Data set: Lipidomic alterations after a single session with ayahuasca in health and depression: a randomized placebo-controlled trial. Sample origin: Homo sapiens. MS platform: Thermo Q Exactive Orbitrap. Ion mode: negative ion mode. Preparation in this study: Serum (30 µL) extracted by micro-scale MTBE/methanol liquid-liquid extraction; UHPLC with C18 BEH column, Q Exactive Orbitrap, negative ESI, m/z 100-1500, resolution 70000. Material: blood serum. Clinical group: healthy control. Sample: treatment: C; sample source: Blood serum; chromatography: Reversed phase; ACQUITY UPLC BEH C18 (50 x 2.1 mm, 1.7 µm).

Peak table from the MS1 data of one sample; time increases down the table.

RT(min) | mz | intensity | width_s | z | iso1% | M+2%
0.81 | 213.0130 | 9.3e4 | 5 | - | - | -
0.81 | 283.0286 | 7.5e4 | 7 | - | - | -
0.82 | 418.9673 | 1.8e5 | 36 | - | - | -
0.82 | 282.9482 | 1.4e5 | 31 | - | - | -
0.82 | 103.0401 | 7.4e4 | 23 | - | - | -
0.83 | 179.0715 | 9.1e4 | 7 | - | - | -
0.83 | 243.1601 | 8.2e4 | 58 | - | - | -
0.83 | 141.0065 | 7.1e4 | 19 | - | - | -
0.85 | 141.0089 | 2.0e5 | 17 | - | - | -
0.85 | 144.0276 | 1.8e5 | 3 | - | - | -
0.85 | 140.9737 | 1.5e5 | 7 | - | - | -
0.85 | 263.0125 | 1.1e5 | 10 | - | - | -
0.85 | 117.0558 | 1.1e5 | 25 | - | - | -
0.86 | 291.0076 | 1.9e5 | 9 | - | - | -
0.86 | 186.1137 | 1.4e5 | 7 | - | - | -
0.86 | 181.0095 | 1.2e5 | 37 | - | - | -
0.86 | 311.1401 | 1.2e5 | 5 | - | - | -
0.86 | 300.0094 | 7.0e4 | 5 | - | - | -
0.87 | 209.9690 | 4.0e5 | 9 | - | - | -
0.87 | 146.0459 | 2.4e5 | 7 | - | - | -
0.87 | 242.1762 | 1.6e5 | 8 | - | - | -
0.87 | 178.1237 | 7.0e4 | 11 | - | - | -
0.87 | 175.9542 | 6.6e4 | 9 | - | - | -
0.87 | 463.0127 | 6.3e4 | 7 | - | - | -
0.88 | 396.1460 | 1.4e5 | 4 | - | - | -
0.88 | 125.9001 | 1.3e5 | 10 | - | - | -
0.88 | 271.2280 | 1.0e5 | 8 | - | - | -
0.88 | 214.8328 | 7.0e4 | 25 | - | - | -
0.88 | 375.1661 | 6.3e4 | 10 | - | - | -
0.88 | 139.0232 | 6.1e4 | 5 | - | - | -
0.90 | 297.0081 | 1.8e5 | 12 | - | - | -
0.90 | 356.9759 | 1.5e5 | 18 | - | - | -
0.90 | 393.1716 | 1.5e5 | 4 | - | - | -
0.90 | 407.1871 | 1.4e5 | 5 | - | - | -
0.90 | 410.1618 | 1.4e5 | 4 | - | - | -
0.90 | 334.9928 | 9.8e4 | 13 | - | - | -
0.90 | 236.1054 | 7.9e4 | 4 | - | - | -
0.90 | 300.2628 | 7.6e4 | 8 | - | - | -
0.90 | 392.8512 | 7.5e4 | 4 | - | - | -
0.90 | 616.8233 | 7.1e4 | 28 | - | - | -
0.90 | 274.8795 | 6.9e4 | 3 | - | - | -
0.90 | 141.0000 | 6.8e4 | 19 | - | - | -
0.91 | 311.9016 | 3.4e5 | 6 | - | - | -
0.91 | 293.8911 | 3.4e5 | 9 | - | - | -
0.91 | 474.8540 | 2.9e5 | 9 | 1 | 27 | -
0.91 | 275.0263 | 1.9e5 | 65 | - | - | -
0.91 | 255.9603 | 1.9e5 | 58 | - | - | -
0.91 | 304.9642 | 1.6e5 | 11 | - | - | -
0.91 | 316.9244 | 1.5e5 | 10 | - | - | -
0.91 | 151.0260 | 1.4e5 | 5 | - | - | -
0.91 | 287.0447 | 1.0e5 | 21 | - | - | -
0.91 | 537.3473 | 9.7e4 | 9 | - | - | -
0.91 | 172.9656 | 9.6e4 | 5 | - | - | -
0.91 | 254.9066 | 9.4e4 | 24 | - | - | -
0.91 | 452.0723 | 8.9e4 | 21 | - | - | -
0.91 | 257.0520 | 8.3e4 | 21 | - | - | -
0.91 | 275.9715 | 8.2e4 | 7 | - | - | -
0.91 | 178.0954 | 7.7e4 | 42 | - | - | -
0.91 | 214.9686 | 7.1e4 | 61 | - | - | -
0.91 | 448.3070 | 6.8e4 | 4 | - | - | -
0.91 | 456.8436 | 6.6e4 | 8 | - | - | -
0.91 | 394.9021 | 6.5e4 | 4 | - | - | -
0.91 | 842.5909 | 6.3e4 | 33 | - | - | -
0.91 | 216.0088 | 6.1e4 | 6 | - | - | -
0.92 | 392.9054 | 4.0e5 | 8 | - | - | -
0.92 | 278.0006 | 3.6e5 | 13 | - | - | -
0.92 | 312.8989 | 2.3e5 | 6 | - | - | -
0.92 | 478.9339 | 2.0e5 | 26 | - | - | -
0.92 | 307.9931 | 1.8e5 | 65 | - | - | -
0.92 | 352.9488 | 1.6e5 | 6 | - | - | -
0.92 | 332.8841 | 1.5e5 | 8 | - | - | -
0.92 | 396.8762 | 1.5e5 | 10 | - | - | -
0.92 | 512.8385 | 1.4e5 | 4 | - | - | -
0.92 | 494.8283 | 1.1e5 | 5 | - | - | -
0.92 | 572.8050 | 1.0e5 | 7 | - | - | -
0.92 | 654.8077 | 1.0e5 | 8 | 1 | 49 | -
0.92 | 357.9747 | 7.8e4 | 5 | - | - | -
0.92 | 452.8726 | 7.3e4 | 12 | - | - | -
0.92 | 382.9417 | 7.0e4 | 6 | - | - | -
0.92 | 334.9385 | 6.7e4 | 4 | - | - | -
0.92 | 249.1496 | 6.4e4 | 15 | - | - | -
0.92 | 337.2362 | 6.4e4 | 24 | - | - | -
0.93 | 556.8567 | 1.3e5 | 30 | - | - | -
0.93 | 534.8204 | 1.2e5 | 8 | - | - | -
0.93 | 474.9082 | 9.3e4 | 26 | - | - | -
0.93 | 516.8093 | 9.0e4 | 13 | - | - | -
0.93 | 112.0016 | 8.2e4 | 49 | - | - | -
0.93 | 327.0005 | 7.4e4 | 44 | - | - | -
0.93 | 387.2026 | 6.8e4 | 22 | - | - | -
0.93 | 131.0614 | 6.6e4 | 18 | - | - | -
0.94 | 149.0454 | 8.9e4 | 5 | - | - | -
0.94 | 340.1251 | 8.8e4 | 3 | - | - | -
0.94 | 279.0391 | 8.8e4 | 4 | - | - | -
0.96 | 239.0772 | 4.1e5 | 5 | - | - | -
0.96 | 171.0275 | 3.7e5 | 9 | - | - | -
0.96 | 113.0245 | 3.6e5 | 4 | - | - | -
0.96 | 143.0349 | 3.3e5 | 5 | - | - | -
0.96 | 119.0350 | 3.3e5 | 5 | - | - | -
0.96 | 101.0245 | 2.8e5 | 5 | - | - | -
0.96 | 223.0823 | 2.6e5 | 5 | - | - | -
0.96 | 131.0350 | 1.5e5 | 6 | - | - | -
0.96 | 262.9897 | 1.3e5 | 9 | - | - | -
0.96 | 321.0804 | 1.2e5 | 4 | - | - | -
0.96 | 243.0620 | 6.6e4 | 4 | - | - | -
0.96 | 306.0578 | 6.2e4 | 4 | - | - | -
0.97 | 199.0379 | 1.3e5 | 3 | - | - | -
0.97 | 255.1239 | 8.1e4 | 40 | - | - | -
0.98 | 381.0091 | 3.7e5 | 8 | 1 | 11 | -
0.98 | 140.9720 | 2.5e5 | 13 | - | - | -
0.98 | 209.0044 | 2.2e5 | 15 | - | - | -
0.98 | 469.0290 | 1.6e5 | 7 | - | - | -
0.98 | 463.0124 | 1.2e5 | 8 | - | - | -
0.98 | 373.0103 | 1.2e5 | 11 | - | - | -
0.98 | 225.0618 | 8.1e4 | 7 | - | - | -
0.98 | 236.9922 | 7.8e4 | 55 | - | - | -
0.98 | 225.0243 | 6.4e4 | 4 | - | - | -
0.99 | 208.9850 | 1.4e5 | 4 | - | - | -
0.99 | 440.9492 | 1.2e5 | 16 | - | - | -
0.99 | 125.9000 | 1.2e5 | 4 | - | - | -
0.99 | 135.0313 | 1.1e5 | 4 | - | - | -
0.99 | 283.0286 | 1.0e5 | 6 | - | - | -
0.99 | 194.9886 | 6.2e4 | 3 | - | - | -
1.01 | 500.9159 | 1.5e5 | 16 | - | - | -
1.01 | 146.9829 | 1.3e5 | 7 | - | - | -
1.01 | 345.0155 | 1.1e5 | 16 | - | - | -
1.01 | 141.0279 | 6.9e4 | 19 | - | - | -
1.01 | 419.9133 | 6.1e4 | 4 | - | - | -
1.02 | 141.0608 | 2.2e5 | 8 | - | - | -
1.02 | 279.9179 | 1.6e5 | 8 | - | - | -
1.02 | 125.0432 | 1.0e5 | 41 | - | - | -
1.02 | 375.1810 | 9.1e4 | 7 | - | - | -
1.02 | 182.9886 | 7.7e4 | 13 | - | - | -
1.02 | 215.1651 | 7.3e4 | 19 | - | - | -
1.02 | 181.0713 | 6.7e4 | 6 | - | - | -
1.02 | 225.1497 | 6.5e4 | 16 | - | - | -
1.02 | 217.0485 | 6.4e4 | 4 | - | - | -
1.02 | 203.0233 | 6.3e4 | 16 | - | - | -
1.03 | 421.1870 | 1.6e5 | 4 | - | - | -
1.03 | 163.0401 | 8.8e4 | 58 | - | - | -
1.03 | 136.0166 | 6.6e4 | 24 | - | - | -
1.04 | 125.9001 | 1.4e5 | 7 | - | - | -
1.04 | 357.1557 | 8.2e4 | 10 | - | - | -
1.04 | 388.0295 | 7.2e4 | 30 | - | - | -
1.04 | 425.0536 | 7.1e4 | 6 | - | - | -
1.04 | 301.1656 | 6.7e4 | 42 | - | - | -
1.04 | 167.0713 | 6.6e4 | 20 | - | - | -
1.04 | 213.0558 | 6.4e4 | 6 | - | - | -
1.06 | 297.1344 | 2.3e5 | 6 | - | - | -
1.06 | 141.0630 | 1.7e5 | 19 | - | - | -
1.06 | 262.0699 | 9.7e4 | 5 | - | - | -
1.06 | 333.1112 | 8.5e4 | 3 | - | - | -
1.06 | 337.9652 | 6.9e4 | 27 | - | - | -
1.06 | 197.0205 | 6.8e4 | 21 | - | - | -
1.06 | 416.8843 | 6.6e4 | 17 | - | - | -
1.07 | 358.9454 | 2.3e5 | 31 | - | - | -
1.07 | 144.0277 | 1.9e5 | 12 | - | - | -
1.07 | 146.9597 | 1.3e5 | 30 | - | - | -
1.07 | 146.9729 | 1.1e5 | 8 | - | - | -
1.07 | 514.3241 | 8.8e4 | 3 | - | - | -
1.07 | 418.3256 | 8.7e4 | 8 | - | - | -
1.07 | 467.2867 | 7.5e4 | 80 | - | - | -
1.07 | 127.0765 | 6.4e4 | 18 | - | - | -
1.07 | 130.9922 | 6.4e4 | 19 | - | - | -
1.08 | 453.1687 | 7.8e4 | 7 | - | - | -
1.08 | 398.9272 | 6.7e4 | 31 | - | - | -
1.09 | 374.9489 | 7.1e4 | 32 | - | - | -
1.11 | 149.0608 | 7.3e4 | 84 | - | - | -
1.11 | 183.0047 | 6.3e4 | 15 | - | - | -
1.12 | 178.9632 | 1.5e5 | 54 | - | - | -
1.12 | 240.9454 | 1.2e5 | 85 | - | - | -
1.12 | 375.1661 | 7.6e4 | 55 | - | - | -
1.12 | 796.3545 | 7.3e4 | 5 | - | - | -
1.12 | 415.2338 | 6.9e4 | 7 | - | - | -
1.12 | 285.0858 | 6.3e4 | 6 | - | - | -
1.13 | 793.3806 | 1.4e5 | 7 | - | - | -
1.13 | 158.0611 | 1.0e5 | 4 | - | - | -
1.14 | 141.0116 | 3.9e5 | 14 | - | - | -
1.14 | 125.9002 | 1.3e5 | 7 | - | - | -
1.14 | 172.9499 | 7.6e4 | 18 | - | - | -
1.15 | 212.0905 | 2.6e5 | 7 | - | - | -
1.15 | 198.0748 | 9.9e4 | 9 | - | - | -
1.17 | 246.0748 | 8.1e4 | 7 | - | - | -
1.17 | 171.0663 | 7.9e4 | 22 | - | - | -
1.18 | 116.0718 | 2.9e5 | 10 | - | - | -
1.18 | 456.8429 | 8.4e4 | 19 | - | - | -
1.19 | 140.9729 | 2.0e5 | 9 | - | - | -
1.19 | 326.1876 | 1.6e5 | 9 | - | - | -
1.19 | 270.2522 | 8.1e4 | 19 | - | - | -
1.19 | 290.9058 | 6.8e4 | 7 | - | - | -
1.19 | 170.0435 | 6.4e4 | 7 | - | - | -
1.20 | 114.0561 | 1.7e5 | 6 | - | - | -
1.20 | 196.0592 | 7.3e4 | 4 | - | - | -
1.22 | 197.1546 | 8.4e4 | 7 | - | - | -
1.23 | 179.0714 | 3.9e5 | 5 | - | - | -
1.23 | 230.0394 | 2.1e5 | 12 | - | - | -
1.24 | 227.0650 | 1.4e5 | 11 | - | - | -
1.24 | 146.9718 | 1.1e5 | 43 | - | - | -
1.24 | 203.0206 | 8.9e4 | 13 | - | - | -
1.24 | 314.8734 | 8.4e4 | 50 | - | - | -
1.24 | 343.1761 | 6.6e4 | 12 | - | - | -
